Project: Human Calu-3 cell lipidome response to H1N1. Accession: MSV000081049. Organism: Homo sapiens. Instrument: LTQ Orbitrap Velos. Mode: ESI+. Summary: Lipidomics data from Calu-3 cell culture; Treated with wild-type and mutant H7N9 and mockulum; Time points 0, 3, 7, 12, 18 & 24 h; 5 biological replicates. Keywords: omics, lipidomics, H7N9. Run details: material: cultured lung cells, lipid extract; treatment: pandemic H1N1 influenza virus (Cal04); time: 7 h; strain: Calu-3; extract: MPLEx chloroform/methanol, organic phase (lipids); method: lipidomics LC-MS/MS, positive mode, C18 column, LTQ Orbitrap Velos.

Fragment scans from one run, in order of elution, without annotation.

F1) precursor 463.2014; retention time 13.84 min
111.0204 51
117.0098 31
147.0204 32
163.0516 30
165.0302 10
179.0468 11
193.0618 32
211.0724 18
215.0848 7
227.0229 21
257.0332 100
275.0069 16
335.0366 7
351.0386 22
353.1879 13
392.0930 5
407.1017 56
463.2025 30

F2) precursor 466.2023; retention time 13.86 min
259.0624 7
388.2737 11
409.1139 7
410.1384 8
434.2506 14
448.3571 17
449.2054 100

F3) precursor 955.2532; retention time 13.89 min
453.0280 6
493.0593 27
509.0902 100
527.1004 30

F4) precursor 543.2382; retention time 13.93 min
483.2712 53
484.2769 100
485.0428 10
487.3393 4
499.2295 10
525.2109 33
526.2905 45
527.1981 5
534.6784 4
543.2352 38

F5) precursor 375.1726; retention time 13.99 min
263.0467 47
319.1092 100
375.1718 56

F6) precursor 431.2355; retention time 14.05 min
208.9580 10
210.8927 5
318.8954 47
320.8679 100
375.1331 95

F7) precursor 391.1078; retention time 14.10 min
113.0908 4
149.0085 12
160.9875 18
279.1189 13
313.1631 6
335.0366 100

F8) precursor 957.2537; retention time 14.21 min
455.0272 6
495.0584 26
509.0915 8
510.0943 11
511.0895 100
529.0999 31
957.2509 5

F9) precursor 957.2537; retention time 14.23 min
495.0901 10
509.1506 33
510.1317 36
511.0797 100
689.1636 5

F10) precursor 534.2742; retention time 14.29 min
195.0369 7
297.0677 6
415.8299 5
433.2672 21
447.1567 52
448.0927 5
454.3047 9
473.1755 16
474.0521 17
475.0062 12
475.9402 9
488.4656 21
489.3269 100
490.6740 17
515.6927 13
516.5087 40
517.3461 45
525.4287 6

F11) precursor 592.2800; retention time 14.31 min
128.0132 12
146.0463 32
574.2784 100
575.3517 25

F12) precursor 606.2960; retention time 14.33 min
265.2380 100
266.3111 16
267.2573 24
268.3372 6
321.2888 34
325.2633 5
450.8817 5
503.4011 7
508.3921 7
513.2978 6
520.9542 8
531.7322 13
532.6923 8
545.1127 8
546.0994 21
563.1758 9
570.3003 6
588.2583 29

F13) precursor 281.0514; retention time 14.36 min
121.1029 7
222.9993 27
239.0299 9
252.8608 11
263.2681 100
264.1090 14
264.9413 12

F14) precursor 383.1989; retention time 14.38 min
229.1257 13
263.0864 10
271.2366 12
295.2709 9
322.9414 10
324.3363 6
327.1915 37
336.0647 13
337.3573 10
339.8348 54
341.9386 8
351.0531 8
352.2750 58
356.1838 31
365.4086 100
368.1075 7
372.1170 6

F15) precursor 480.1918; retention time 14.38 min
117.0101 87
118.0133 18
127.0155 84
147.0205 58
148.0239 12
179.0465 35
180.0500 11
195.0419 11
209.0570 19
227.0676 12
243.0178 29
244.0215 14
273.0287 100
274.0321 47
324.1801 15
339.2808 24
354.1907 25
480.1984 44

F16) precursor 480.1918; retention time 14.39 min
147.0017 7
272.9796 100
273.9540 52
338.2108 6
339.2458 14
423.1617 7
424.1609 12
425.1092 16
462.0913 15
463.1623 50

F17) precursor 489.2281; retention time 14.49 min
94.1140 6
153.1931 5
207.7749 5
207.7816 5
216.9361 6
235.2467 8
240.0365 6
252.9615 6
320.1122 10
321.1175 15
376.1751 61
377.1771 100
400.9850 8
417.7646 6
432.2222 9
433.2393 16

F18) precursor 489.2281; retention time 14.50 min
377.1590 6
401.0790 4
402.0633 5
432.3343 21
433.2129 100
471.2397 15
472.2914 16
480.6851 7

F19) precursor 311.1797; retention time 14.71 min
105.0648 5
117.1105 4
167.0453 8
181.0427 17
193.1688 5
205.1870 9
207.1792 54
219.1732 10
233.0773 100
279.2631 5
283.2876 5
293.2328 30
311.1780 11

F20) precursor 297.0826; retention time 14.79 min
181.0203 6
205.0996 5
219.0635 38
261.2648 5
279.2065 60
281.0281 100

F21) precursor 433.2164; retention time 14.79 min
98.9841 100
208.9525 9
210.9497 12

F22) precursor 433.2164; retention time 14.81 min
209.0197 7
210.8986 10
318.9243 13
320.9233 100
321.9416 8
322.9022 80
337.1828 12
377.2177 17
415.2217 16

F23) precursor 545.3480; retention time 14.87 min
104.1070 48
105.1103 11
184.0730 100
185.0766 20
527.3322 8
545.3440 10

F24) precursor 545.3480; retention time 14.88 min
184.0085 26
485.2281 5
526.3450 60
527.3591 100

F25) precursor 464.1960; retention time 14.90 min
124.9997 19
147.1170 13
163.0154 41
171.1376 40
176.9921 20
181.0258 14
184.0734 17
193.0620 9
242.1750 54
257.0309 11
270.2418 100
275.0068 51
276.0117 29
351.0399 28
352.0421 43
405.2403 39
407.1004 23
408.1047 78

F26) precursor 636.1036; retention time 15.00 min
473.4366 4
600.2541 7
601.1780 7
618.3638 100
619.5870 8

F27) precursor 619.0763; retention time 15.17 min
268.1516 17
279.2632 35
297.1936 22
355.1462 19
443.2829 22
479.1208 24
484.0230 21
494.4170 23
499.2938 29
531.2114 17
555.5263 29
558.4423 100
559.3964 37
575.2128 23
581.3925 33
588.5980 39
600.8300 89
601.5289 75

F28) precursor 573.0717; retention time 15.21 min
291.1599 12
425.3893 13
447.3538 8
485.2805 8
488.2886 9
511.3607 16
512.3170 8
513.2790 11
514.1639 21
515.1766 12
517.0829 19
538.8893 10
542.4903 15
545.1635 10
554.5049 40
555.4055 100
556.4561 16
564.1578 18

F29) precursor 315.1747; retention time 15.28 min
117.0272 100
193.0379 19
195.0414 10
297.1014 16

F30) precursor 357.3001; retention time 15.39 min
115.0839 35
133.0830 16
180.9952 7
205.1094 19
227.1761 19
228.0964 8
245.1961 100
247.3042 23
265.3001 20
283.3209 42
297.0956 13
299.1297 8
312.9815 14
314.3362 7
339.1949 72
339.8983 8
341.1478 73
357.2960 73

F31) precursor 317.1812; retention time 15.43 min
116.9951 90
118.0215 100
119.0077 27
193.0395 7
194.0123 20
195.0882 25
196.1509 8
197.1245 10
299.0775 43

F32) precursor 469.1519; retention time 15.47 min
355.2017 1
375.3428 4
409.1540 5
413.0931 2
425.0215 1
450.4365 7
451.3134 29
452.4507 13
469.1468 100

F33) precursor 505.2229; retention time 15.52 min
108.0444 62
155.0101 100
210.2298 17
250.0982 17
265.2516 25
295.0831 17
377.1776 20
419.2504 23
463.2240 37
489.7430 16

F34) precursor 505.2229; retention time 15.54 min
336.1158 9
419.2936 19
446.2185 5
449.4581 7
450.2259 16
461.9502 5
488.2910 31
489.3553 100
490.2791 10
497.8538 5

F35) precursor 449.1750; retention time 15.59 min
147.0695 7
223.0544 4
242.9748 100
259.0433 5
261.0715 6
334.9755 10
336.2497 8
337.1330 25
390.8925 7
392.1010 21
393.1360 59
417.1847 26
431.3834 14
432.1982 5
440.1305 4

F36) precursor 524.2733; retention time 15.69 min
339.2605 39
401.3286 5
419.2417 6
463.2389 100
481.2376 80
506.2724 92
507.2214 7

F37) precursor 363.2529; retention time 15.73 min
148.9619 32
195.1614 15
247.0866 100
257.2881 8
265.1077 19
301.2599 4
303.0645 9
307.1895 8
317.2102 5
319.8329 6
321.1667 5
345.2247 42
346.2601 4

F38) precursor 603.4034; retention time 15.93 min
518.4331 4
543.2711 5
545.3287 100
566.9476 4
585.2066 18
586.0372 8
594.4708 13

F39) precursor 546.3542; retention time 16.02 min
184.1066 75
207.9681 6
441.2950 14
459.2903 12
485.2346 28
486.3495 6
528.3824 96
529.3954 100

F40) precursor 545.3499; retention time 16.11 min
184.0569 14
401.3171 4
427.0013 5
441.0924 12
459.3635 9
469.8134 4
485.2689 55
486.1726 16
487.2231 7
500.6570 7
501.6680 8
503.4687 5
522.5532 5
527.2471 100
528.2867 26
536.5439 5

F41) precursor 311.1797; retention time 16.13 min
105.0784 11
151.0976 5
167.0141 10
181.1405 13
193.1716 7
205.1262 19
207.0727 20
219.1256 9
233.0877 100
275.2812 4
279.2662 8
293.2196 17

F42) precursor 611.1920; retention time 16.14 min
117.0100 78
149.0448 20
161.0359 31
179.0467 19
221.0838 18
222.0858 9
259.0127 17
282.0523 8
285.0096 32
286.0102 19
299.0610 9
300.0616 10
355.0704 14
356.0697 31
400.9845 8
401.9838 12
419.9951 9
447.1691 100

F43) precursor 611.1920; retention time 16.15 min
259.0956 12
282.0710 7
353.3317 5
355.0360 55
356.0373 70
371.2606 6
375.0288 6
405.0380 100
433.3019 11
447.1764 98
550.6448 9
555.1990 7
566.9190 6
578.2775 8
579.0645 14
581.0894 28
593.1475 15
594.1909 13

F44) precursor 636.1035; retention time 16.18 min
531.2949 6
561.4584 4
577.4099 5
578.3546 4
579.3284 9
592.0778 6
600.9547 44
617.7498 21
618.6663 100
619.5950 7

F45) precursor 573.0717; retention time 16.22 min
261.0058 5
383.1125 5
427.3261 6
488.1497 4
499.3625 7
511.2336 100
512.2542 37
513.0958 8
516.3104 5
517.1763 8
525.6765 4
529.3440 5
536.9412 5
554.4486 27
555.4056 42
556.3999 13
564.2368 5
564.9612 5

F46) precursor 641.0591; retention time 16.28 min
528.3132 5
556.1895 5
581.2271 8
582.3598 5
583.3727 25
584.2946 100
585.2473 29
623.3140 14

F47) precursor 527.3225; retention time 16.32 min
191.0815 46
398.1335 48
454.1743 47
509.2857 19
510.2931 100

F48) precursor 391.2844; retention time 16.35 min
113.0690 32
148.9945 81
166.9741 18
261.0974 27
279.0920 100
335.1265 4
373.1032 10

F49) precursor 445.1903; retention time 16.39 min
159.0863 4
215.0696 15
241.1730 24
243.2066 5
271.1518 38
279.0514 15
333.0270 17
335.1418 67
353.2068 8
389.1594 100
427.1949 6
429.1866 8

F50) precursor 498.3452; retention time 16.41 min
184.0730 100
185.0767 39
186.0774 33
338.0262 5
365.0211 5
366.0212 9

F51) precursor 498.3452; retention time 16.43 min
184.0171 64
185.0198 26
186.0150 22
480.3954 100
481.4024 7

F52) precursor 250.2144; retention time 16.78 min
138.9455 6
143.0486 9
152.0606 18
157.0429 7
168.0218 8
172.1817 5
174.1265 8
190.1392 14
192.1859 21
194.1319 18
203.0386 9
208.1414 26
208.9244 5
222.2234 29
222.8487 4
232.2045 100
233.0545 30

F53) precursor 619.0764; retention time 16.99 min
154.9643 14
305.8924 6
307.0260 12
516.2518 5
559.3403 6
573.0379 57
600.4716 7
601.1052 100

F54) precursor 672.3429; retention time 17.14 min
309.2410 11
445.1876 14
482.6528 9
487.1895 9
569.2486 19
574.5601 12
577.1797 12
587.2045 15
598.3873 11
605.5083 8
612.3253 14
613.4398 20
614.2890 10
632.9794 9
636.3026 8
642.1462 9
654.2247 100
655.3358 89

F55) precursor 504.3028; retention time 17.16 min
363.2824 36
486.3307 100
487.3156 29

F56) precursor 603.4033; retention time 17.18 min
262.1683 5
518.4218 100
543.1060 5
545.4579 28
585.2550 6
594.6587 4

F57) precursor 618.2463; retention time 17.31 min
225.9813 78
288.8953 10
305.9228 40
344.0615 5
345.9532 26
478.3351 100
498.1785 5
500.4660 7
515.1216 11
541.1822 6
557.0621 4
559.3719 13
560.3908 5
566.8163 4
582.2175 5
588.3518 5
600.2063 93
601.2386 4

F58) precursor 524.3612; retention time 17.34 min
184.0730 100
185.0767 37
186.0773 25

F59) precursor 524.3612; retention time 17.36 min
184.0304 56
185.0453 24
186.0573 18
339.3072 6
506.3681 100

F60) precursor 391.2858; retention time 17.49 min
149.0567 32
167.1098 13
180.9365 15
222.1939 20
279.1290 100
293.0721 22
305.3588 15
307.1073 26
317.3124 21
331.2587 21
332.7073 12
335.0843 72
349.9125 10
355.4342 20
359.3813 19
363.3693 15
373.2399 49
374.1319 16

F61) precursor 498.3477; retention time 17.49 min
104.1069 48
105.1103 17
184.0729 100
185.0766 42
186.0773 32
480.3344 11
498.3449 23

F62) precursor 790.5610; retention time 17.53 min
184.0902 5
219.0163 6
518.3015 17
591.4879 32
600.3056 6
605.6605 100
612.1041 7
615.2845 5
629.7299 5
644.2954 7
692.4066 8
700.1902 6
716.4545 8
729.4481 5
743.8003 9
747.3793 7
772.6334 31
773.6046 100

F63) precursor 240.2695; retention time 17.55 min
100.8584 8
106.0114 13
112.1400 22
133.0951 9
137.1150 8
155.0740 12
166.0283 17
180.1458 46
181.1049 50
182.1520 13
183.0713 17
187.1536 11
195.1858 16
198.1646 11
198.9043 100
222.0775 90
223.2065 39
237.7725 10

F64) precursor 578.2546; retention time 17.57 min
322.0157 53
488.2870 11
518.3820 21
519.2778 4
560.2796 100
561.4589 8
569.9157 13

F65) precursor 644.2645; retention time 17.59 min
305.9392 78
608.2733 5
626.3016 100
627.1079 5

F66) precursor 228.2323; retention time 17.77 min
102.1114 18
109.0815 11
123.0279 9
128.0939 29
154.1352 17
155.1758 24
158.1443 8
165.2000 11
168.1129 8
175.1546 16
186.1548 29
192.0856 10
193.1581 25
210.1436 100
211.1180 94
213.1105 7

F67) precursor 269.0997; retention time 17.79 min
109.1454 5
137.1434 3
186.9760 5
205.1590 3
209.1619 3
213.1482 4
227.1646 5
233.2496 18
241.2316 4
251.1325 82
269.0979 100

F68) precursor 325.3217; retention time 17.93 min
91.0542 1
105.0335 2
105.0699 1
205.1014 1
223.9779 1
224.9790 1
232.1247 1
233.1641 1
265.9883 2
266.9890 1
325.3212 100

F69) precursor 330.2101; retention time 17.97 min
130.0884 18
138.1231 13
177.0609 11
185.0068 19
190.0682 32
204.1729 15
207.2062 23
208.1470 48
210.1361 52
218.1404 12
234.2153 10
252.0384 80
270.1636 59
271.1559 35
288.8968 11
312.2458 100
313.3727 66
315.3111 13

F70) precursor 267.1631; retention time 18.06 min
98.9842 1
169.0853 1
224.9787 16
227.9252 4
237.9205 1
267.1628 100

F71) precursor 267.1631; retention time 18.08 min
122.9875 5
125.1551 4
137.1046 8
141.0473 5
147.0735 10
151.0945 4
168.9982 15
179.2282 8
183.2153 7
211.1027 21
221.2716 5
225.1555 5
235.1616 9
249.1565 100

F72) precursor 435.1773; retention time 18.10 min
98.9843 42
183.0416 8
207.9759 4
208.9532 5
210.9499 14
212.9467 4
223.9778 6
224.9787 100
229.0023 12
431.1462 5
433.1614 24
435.1773 78

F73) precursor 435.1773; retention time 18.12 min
210.9778 10
212.9687 4
229.0139 34
320.8607 36
321.9138 5
322.8773 100
324.0122 8
325.0037 37
375.1974 5
379.0980 28
415.1238 7
417.3657 20
433.1385 54

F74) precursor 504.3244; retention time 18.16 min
166.0914 5
282.1455 5
363.3209 34
411.3799 4
443.5178 4
445.3692 87
446.3359 8
460.2264 10
461.2685 48
486.2643 100
487.3453 19
